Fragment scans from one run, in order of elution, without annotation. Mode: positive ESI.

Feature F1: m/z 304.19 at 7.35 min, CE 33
(287.04 100), (286.35 34), (199.09 20)

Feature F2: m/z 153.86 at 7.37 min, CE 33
(153.82 3), (137.01 3), (135.84 100), (134.91 20), (125.93 2), (124.91 5), (108.98 3), (106.99 5)

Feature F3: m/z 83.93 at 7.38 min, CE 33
(83.88 100)

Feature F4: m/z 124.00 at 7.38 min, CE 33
(123.90 62), (107.00 100), (105.97 6), (95.04 3), (67.87 8)

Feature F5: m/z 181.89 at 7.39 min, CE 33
(164.97 2), (163.86 19), (163.16 7), (161.92 3), (160.85 2), (135.98 5), (134.98 40), (133.94 100), (132.92 49)

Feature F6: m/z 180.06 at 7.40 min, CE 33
(179.96 4), (163.14 98), (161.97 23), (160.95 16), (151.98 3), (150.98 5), (148.00 2), (146.86 3), (135.05 26), (134.04 100), (133.09 83), (132.13 16), (123.01 4)

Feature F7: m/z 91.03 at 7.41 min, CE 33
(90.82 100), (73.89 3), (72.91 8)

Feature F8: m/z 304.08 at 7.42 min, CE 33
(286.82 100), (286.02 9), (199.02 17), (111.00 2)

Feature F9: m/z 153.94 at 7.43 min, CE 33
(154.03 5), (136.90 4), (135.91 100), (135.17 33), (126.00 3), (124.99 5), (120.93 2), (108.94 4), (106.89 6), (95.04 3)

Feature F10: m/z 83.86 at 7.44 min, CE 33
(83.80 100), (82.84 1)

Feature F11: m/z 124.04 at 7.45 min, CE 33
(123.94 89), (107.05 100), (106.42 21), (95.04 3), (78.89 2), (68.01 10), (56.81 2)

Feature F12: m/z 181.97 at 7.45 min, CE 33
(165.09 2), (163.83 22), (163.09 5), (162.00 3), (161.02 2), (136.01 4), (134.95 37), (133.99 100), (133.03 46)

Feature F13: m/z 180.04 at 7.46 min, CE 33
(180.08 5), (163.05 100), (162.17 26), (161.10 19), (152.08 4), (150.98 7), (148.00 2), (135.09 22), (134.06 76), (133.07 91), (132.12 11), (123.04 5)

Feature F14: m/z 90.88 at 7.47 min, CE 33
(90.88 100), (72.89 8), (61.88 4)

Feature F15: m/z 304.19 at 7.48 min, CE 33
(287.02 100), (286.29 22), (199.15 18)

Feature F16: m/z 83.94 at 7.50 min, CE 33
(83.86 100), (65.94 1)

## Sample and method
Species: Nicotiana tabacum
Method: LC-MS positive ion mode, Thermo LTQ
Strain: White Burley
Material: leaf
Data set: M-CMV infected Nicotiana tabacum
